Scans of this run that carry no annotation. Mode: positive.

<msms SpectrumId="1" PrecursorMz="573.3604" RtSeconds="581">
<moz>85.1027 111.0460 117.9575 123.1095 129.0562 147.0638 149.0065 184.8875 187.0218 187.0959 188.0937 226.8797 241.2157 242.1071 242.2140 250.1585 290.0102 291.2287 305.8855 328.8960 350.9491 355.8811 371.7940 373.1372 373.1765 423.0043 427.3024 428.3014 463.8286 481.7469 492.3990 517.7721 528.7411 531.0471 533.0072 555.3547</moz>
<int>0.07 0.07 0.08 0.08 0.13 0.07 0.07 0.06 0.08 0.58 0.06 0.08 1.00 0.11 0.18 0.07 0.10 0.13 0.05 0.06 0.05 0.06 0.05 0.04 0.06 0.07 0.18 0.11 0.06 0.06 0.15 0.07 0.06 0.07 0.05 0.10</int>
</msms>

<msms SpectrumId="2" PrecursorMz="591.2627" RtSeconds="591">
<moz>257.1125 273.0849 289.0539 331.0647 337.0780 367.1250 389.0836 414.2898 415.1906 428.7905 430.2127 443.2286 444.2488 448.8563 458.7516 459.2671 460.2553 461.8452 473.2041 473.2522 474.2424 475.2722 482.6979 487.2530 502.2281 503.2504 523.6750 531.2332 532.2507 533.2442 534.2566 541.2816 551.2037 555.7090 589.2679 591.2598</moz>
<int>0.03 0.02 0.02 0.03 0.02 0.02 0.02 0.02 0.03 0.02 0.04 0.02 0.02 0.02 0.02 0.03 0.02 0.03 0.04 0.04 0.05 0.02 0.02 0.13 0.02 0.02 0.02 0.02 0.05 0.03 0.03 0.02 0.02 0.02 0.04 1.00</int>
</msms>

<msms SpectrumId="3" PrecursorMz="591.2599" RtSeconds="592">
<moz>339.7806 346.7928 402.2596 417.8846 427.1842 428.1603 431.1547 431.1810 444.2128 444.2375 445.1910 445.2398 446.2114 447.1834 459.2157 459.2537 460.2234 461.2318 462.2350 462.3023 473.2185 486.5869 487.2458 491.2014 504.1470 505.2147 507.2820 517.2493 531.2484 531.7682 532.2529 533.2545 534.2747 559.2400 576.2083 591.2569</moz>
<int>0.03 0.04 0.03 0.03 0.03 0.03 0.03 0.04 0.04 0.04 0.05 0.04 0.05 0.05 0.05 0.04 0.04 0.14 0.05 0.05 0.05 0.04 0.15 0.03 0.04 0.03 0.03 0.03 0.16 0.03 0.13 0.08 0.05 0.04 0.03 1.00</int>
</msms>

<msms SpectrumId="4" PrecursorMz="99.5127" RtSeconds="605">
<moz>88.0067 90.5067 97.0092 98.0069 99.5128</moz>
<int>0.42 0.58 0.96 0.54 1.00</int>
</msms>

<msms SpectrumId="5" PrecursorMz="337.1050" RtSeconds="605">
<moz>135.1133 154.0477 185.2109 196.8648 200.0572 239.1192 241.2160 263.1378 294.2332 306.1613 306.2426 311.8379 312.8464 313.2048 319.2878 331.2098 332.2030 333.1190 333.8719 334.2275 335.1647 335.2282 337.1025</moz>
<int>0.04 0.04 0.08 0.04 0.06 0.06 0.08 0.05 0.07 0.07 0.10 0.04 0.03 0.13 0.08 0.09 0.04 0.03 0.04 0.05 0.12 0.15 1.00</int>
</msms>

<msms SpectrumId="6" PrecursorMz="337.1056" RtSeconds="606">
<moz>97.1036 109.1012 198.0939 260.9776 294.9055 309.8463 317.2117 321.1221 321.1463 331.2163 335.2275 337.1047</moz>
<int>0.06 0.06 0.04 0.07 0.03 0.08 0.09 0.06 0.04 0.17 0.12 1.00</int>
</msms>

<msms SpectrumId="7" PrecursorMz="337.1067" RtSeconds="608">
<moz>109.1003 158.0419 166.9530 204.9824 207.0928 224.8537 227.2432 250.7800 291.2524 310.8889 319.1939 322.8526 326.8405 331.2122 335.2322 337.1031</moz>
<int>0.08 0.10 0.11 0.09 0.05 0.09 0.07 0.07 0.08 0.09 0.05 0.21 0.08 0.09 0.05 1.00</int>
</msms>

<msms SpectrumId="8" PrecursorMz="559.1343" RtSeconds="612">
<moz>85.0996 92.0601 184.8939 207.0267 209.0269 223.0613 224.0650 225.0438 227.0442 261.0133 283.0263 286.0102 287.0036 296.9887 299.0800 301.0586 302.0734 335.0504 356.0762 357.0378 357.0688 366.7420 371.1060 372.1044 373.0927 374.0932 375.0821 386.7648 395.1340 447.1256 477.2547 506.1046 516.9951 551.3882 557.3204 559.1303</moz>
<int>0.03 0.02 0.02 0.02 0.03 0.11 0.05 0.05 0.08 0.02 0.02 0.03 0.02 0.02 0.04 0.05 0.03 0.02 0.02 0.03 0.09 0.02 0.07 0.14 0.14 0.11 0.03 0.03 0.02 0.02 0.02 0.02 0.03 0.03 0.02 1.00</int>
</msms>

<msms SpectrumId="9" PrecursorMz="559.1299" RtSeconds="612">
<moz>82.9422 89.0601 91.0585 95.0482 147.9910 209.0237 223.0636 224.0574 225.0597 226.0436 227.0432 284.0329 285.0108 286.0173 287.0062 288.0012 299.0546 300.0577 301.0583 303.0386 355.0701 356.0701 357.0691 358.0730 359.0680 371.0974 372.0511 372.0980 373.0398 373.0970 374.1027 375.0777 380.7178 493.9122 519.2227 559.1310</moz>
<int>0.01 0.02 0.03 0.02 0.02 0.02 0.08 0.02 0.09 0.04 0.07 0.02 0.02 0.02 0.03 0.02 0.02 0.03 0.05 0.02 0.02 0.03 0.07 0.06 0.03 0.04 0.03 0.05 0.03 0.10 0.03 0.02 0.02 0.01 0.02 1.00</int>
</msms>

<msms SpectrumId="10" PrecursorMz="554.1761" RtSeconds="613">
<moz>167.0571 207.0316 223.0635 224.0626 225.0424 226.0433 227.0356 266.9997 281.0525 283.0361 285.0113 286.0136 287.0046 297.0799 299.0623 300.0678 301.0586 303.0200 355.0716 356.0692 357.0709 359.0294 371.1005 372.1007 373.1019 374.0726 374.1015 445.1219</moz>
<int>0.05 0.07 0.71 0.16 0.39 0.09 0.06 0.06 0.10 0.04 0.13 0.05 0.05 0.18 0.34 0.05 0.06 0.04 0.22 0.12 0.05 0.06 1.00 0.42 0.26 0.03 0.04 0.05</int>
</msms>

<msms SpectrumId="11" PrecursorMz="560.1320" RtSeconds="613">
<moz>115.0214 130.9969 147.0542 200.9237 224.0624 225.0449 227.0414 229.0159 234.0262 269.9949 282.0526 283.0472 286.0139 287.0060 288.9409 297.0810 298.0865 302.0598 356.0634 357.0667 358.0692 371.1017 373.1013 374.0842 374.1194 375.1036 375.2139 378.7911 380.7800 410.1735 433.0994 472.7139 497.9129 517.7593 553.1650 560.1335</moz>
<int>0.03 0.04 0.03 0.05 0.08 0.06 0.04 0.06 0.05 0.03 0.03 0.03 0.03 0.08 0.03 0.04 0.07 0.03 0.03 0.10 0.09 0.06 0.05 0.05 0.04 0.05 0.03 0.06 0.03 0.04 0.03 0.03 0.03 0.03 0.04 1.00</int>
</msms>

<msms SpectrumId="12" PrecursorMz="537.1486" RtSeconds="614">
<moz>133.0909 187.9480 207.0342 221.1136 223.0624 225.0508 226.0396 227.0178 229.0118 252.1698 266.9975 267.9936 268.9776 285.0111 286.0075 299.0612 300.0529 355.0716 356.0727 357.0759 371.0438 371.1015 372.1059 373.0983 375.0660 398.1787 410.7781 428.9716 437.2247 465.1834 478.7625 513.2040 519.1434 528.4015 535.2859 535.4034</moz>
<int>0.12 0.10 0.13 0.11 0.84 0.31 0.10 0.11 0.12 0.18 0.20 0.19 0.19 0.47 0.21 0.52 0.13 1.00 0.16 0.38 0.10 0.87 0.58 0.40 0.10 0.11 0.12 0.11 0.10 0.10 0.10 0.13 0.12 0.14 0.10 0.18</int>
</msms>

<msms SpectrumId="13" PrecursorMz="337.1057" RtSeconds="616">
<moz>85.1011 97.1001 179.0916 200.9525 236.1172 255.0889 265.0974 308.8948 327.0233 335.1485 335.3175 337.1045</moz>
<int>0.03 0.06 0.05 0.03 0.04 0.04 0.06 0.03 0.04 0.03 0.03 1.00</int>
</msms>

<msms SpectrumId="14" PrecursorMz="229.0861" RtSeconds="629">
<moz>131.0477 144.9801 145.9658 146.0722 159.0281 159.0413 160.0838 170.0740 171.0462 175.0412 181.9696 184.8927 186.9819 187.0468 190.1125 200.0520 204.9632 213.0467 213.9397 214.0607 214.0857 229.0887</moz>
<int>0.07 0.03 0.06 0.05 0.03 0.05 0.05 0.04 0.03 0.14 0.03 0.04 0.06 0.07 0.04 0.04 0.03 0.05 0.05 0.08 0.06 1.00</int>
</msms>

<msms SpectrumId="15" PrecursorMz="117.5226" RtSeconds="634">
<moz>76.9322 92.9475 94.9413 115.9550</moz>
<int>1.00 0.30 0.36 0.30</int>
</msms>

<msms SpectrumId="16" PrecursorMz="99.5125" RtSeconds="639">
<moz>88.0030 92.9517 96.0134 97.0103 98.0056</moz>
<int>0.20 0.30 0.15 1.00 0.15</int>
</msms>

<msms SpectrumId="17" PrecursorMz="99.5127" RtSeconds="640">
<moz>82.0611 87.0038 88.0046 88.9998 97.0105 98.0045</moz>
<int>0.12 0.23 0.19 0.19 1.00 0.24</int>
</msms>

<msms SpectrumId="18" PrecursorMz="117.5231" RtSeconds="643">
<moz>76.9330 105.9623 108.9602 112.9515 113.0238</moz>
<int>0.78 0.72 1.00 1.00 0.81</int>
</msms>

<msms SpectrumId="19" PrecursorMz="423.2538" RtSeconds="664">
<moz>111.1242 132.0081 156.9916 161.0038 167.0389 173.0147 174.9929 178.9846 179.0347 190.9972 195.0310 199.0008 215.0587 217.0016 254.0618 255.0874 260.1020 273.1069 299.1063 299.2771 311.1392 314.1335 329.2781 339.1852 341.1973 359.2067 377.2060 380.2121 380.9996 382.2334 395.2280 396.2388 397.2254 400.2285 418.2409 421.0828</moz>
<int>0.17 0.13 0.13 0.14 0.11 0.35 0.25 0.18 0.10 0.21 0.16 0.16 0.11 0.16 0.11 0.17 0.11 0.16 0.11 0.12 0.17 0.11 0.18 0.14 0.15 0.29 0.22 0.11 0.11 0.12 1.00 0.14 0.27 0.16 0.14 0.11</int>
</msms>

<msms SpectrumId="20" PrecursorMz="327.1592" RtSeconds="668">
<moz>89.0563 116.9692 118.9656 147.0388 153.0717 160.8921 168.0856 177.8757 197.0598 198.8934 199.8949 216.0446 228.8942 230.8703 233.9013 236.9475 239.0694 239.8799 243.8631 243.8899 251.1256 251.9154 255.0649 256.8914 257.1082 261.8460 261.8958 271.0944 279.9065 280.9099 285.2785 286.3074 286.9671 304.8694 305.9610 327.1627</moz>
<int>0.08 0.11 0.09 0.12 0.10 0.14 0.09 0.09 0.12 0.10 0.12 0.14 0.18 0.08 0.21 0.12 0.19 0.11 0.10 0.15 0.11 0.18 0.09 0.18 0.08 0.10 0.41 0.55 0.41 0.08 0.16 0.10 0.08 0.08 0.08 1.00</int>
</msms>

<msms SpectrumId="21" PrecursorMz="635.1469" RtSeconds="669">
<moz>227.0389 287.0052 301.0718 359.0545 365.7553 373.1019 375.0878 526.1489 633.0247 633.1474 635.1495</moz>
<int>0.05 0.03 0.04 0.04 0.03 0.04 0.06 0.03 0.04 1.00 0.39</int>
</msms>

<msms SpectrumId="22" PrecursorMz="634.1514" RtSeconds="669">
<moz>117.0908 149.0283 167.0522 209.9994 220.9127 223.0673 224.0725 225.0631 226.0374 226.0603 285.0201 287.0056 297.0775 298.9933 299.0609 300.0586 302.0695 302.9294 356.0660 357.0676 358.0683 360.0283 370.7886 371.0058 372.0803 372.1005 373.0996 374.1042 375.0938 377.0992 523.1520 546.6230 551.3846 574.3563 624.0998 634.1471</moz>
<int>0.03 0.04 0.04 0.04 0.03 0.07 0.05 0.04 0.03 0.04 0.03 0.10 0.07 0.03 0.04 0.03 0.04 0.04 0.08 0.04 0.05 0.04 0.04 0.04 0.04 0.04 0.10 0.03 0.06 0.04 0.03 0.05 0.03 0.04 0.04 1.00</int>
</msms>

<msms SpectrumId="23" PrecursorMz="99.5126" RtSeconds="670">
<moz>83.9944 88.0047 97.0091 98.0051</moz>
<int>0.16 0.62 1.00 0.07</int>
</msms>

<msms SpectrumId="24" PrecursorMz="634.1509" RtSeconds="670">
<moz>125.1322 145.0983 147.1157 210.9772 213.0603 217.0438 223.0416 226.0247 256.9241 261.1794 267.9945 268.9896 278.9949 287.0027 297.0805 299.0597 301.0138 301.0482 333.7884 356.0591 356.0864 357.0783 371.0988 372.1017 373.0375 374.0889 408.7543 414.2393 446.1165 448.0986 497.7577 507.4420 584.2198 623.1636 628.8095 634.1460</moz>
<int>0.13 0.07 0.08 0.08 0.08 0.06 0.07 0.06 0.09 0.13 0.07 0.09 0.08 0.15 0.06 0.08 0.10 0.13 0.07 0.08 0.13 0.13 0.11 0.13 0.08 0.13 0.11 0.08 0.08 0.09 0.06 0.12 0.08 0.10 0.12 1.00</int>
</msms>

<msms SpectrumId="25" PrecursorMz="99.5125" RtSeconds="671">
<moz>74.9374 88.0047 92.9961 97.0094 98.0084</moz>
<int>0.14 0.26 0.27 0.93 1.00</int>
</msms>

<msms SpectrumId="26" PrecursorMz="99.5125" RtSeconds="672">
<moz>88.0029 95.8741 96.0089 97.0100 98.0062</moz>
<int>0.16 0.08 0.11 1.00 0.12</int>
</msms>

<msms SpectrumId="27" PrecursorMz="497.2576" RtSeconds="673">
<moz>122.9573 137.0084 146.9911 168.0028 170.0197 189.0052 190.0029 190.9825 199.0307 201.0134 209.9953 211.1001 212.0509 215.0191 217.0201 221.0825 225.0461 227.0369 236.0325 259.9969 261.2252 281.9921 284.8129 286.1088 332.1567 333.1493 335.1570 336.1552 337.1504 367.1444 384.9472 411.2072 416.2343 494.5289 494.5760 497.2567</moz>
<int>0.12 0.19 0.13 0.15 0.11 0.40 0.17 0.12 0.17 0.27 0.13 0.15 0.13 0.13 0.12 0.13 0.22 0.11 0.16 0.11 0.25 0.11 0.11 0.14 0.21 0.11 1.00 0.21 0.28 0.11 0.14 0.12 0.14 0.20 0.41 0.15</int>
</msms>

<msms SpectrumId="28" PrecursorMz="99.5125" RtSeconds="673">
<moz>88.0072 89.0051 89.9472 97.0112 98.0050</moz>
<int>0.10 0.16 0.18 1.00 0.36</int>
</msms>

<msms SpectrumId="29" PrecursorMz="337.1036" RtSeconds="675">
<moz>112.0902 129.9545 190.9040 248.1571 254.8859 276.8805 277.1414 280.3069 290.8688 313.7898 313.8520 335.1571 337.1003</moz>
<int>0.13 0.07 0.06 0.08 0.05 0.04 0.12 0.10 0.06 0.09 0.06 0.06 1.00</int>
</msms>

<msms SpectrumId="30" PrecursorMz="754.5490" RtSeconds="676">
<moz>80.9489 175.0961 184.0745 185.0827 331.2243 391.2744 391.7022 423.6596 423.7133 461.3248 495.4886 496.3232 500.3019 501.2941 501.3503 504.7014 506.6795 507.3788 553.5975 571.6351 573.4507 574.1447 586.7215 592.4993 613.4089 637.0259 685.8054 706.8322 720.2856 736.5477 747.8929 750.8290 751.4042 751.4897 752.7838 754.5480</moz>
<int>0.01 0.02 0.19 0.02 0.02 0.01 0.01 0.01 0.01 0.01 0.01 0.01 0.02 0.01 0.01 0.02 0.02 0.02 0.01 0.01 0.01 0.02 0.02 0.01 0.01 0.01 0.01 0.01 0.02 0.01 0.01 0.01 0.01 0.01 0.01 1.00</int>
</msms>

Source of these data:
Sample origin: Citrus sinensis
Acquired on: maXis 4G
Preparation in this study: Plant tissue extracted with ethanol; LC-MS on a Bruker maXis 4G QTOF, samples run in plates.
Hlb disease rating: 3.5
Health: Sick
Genotype: rootstock: Swingle
Material: Budwood
Strain: Hamlin
Title: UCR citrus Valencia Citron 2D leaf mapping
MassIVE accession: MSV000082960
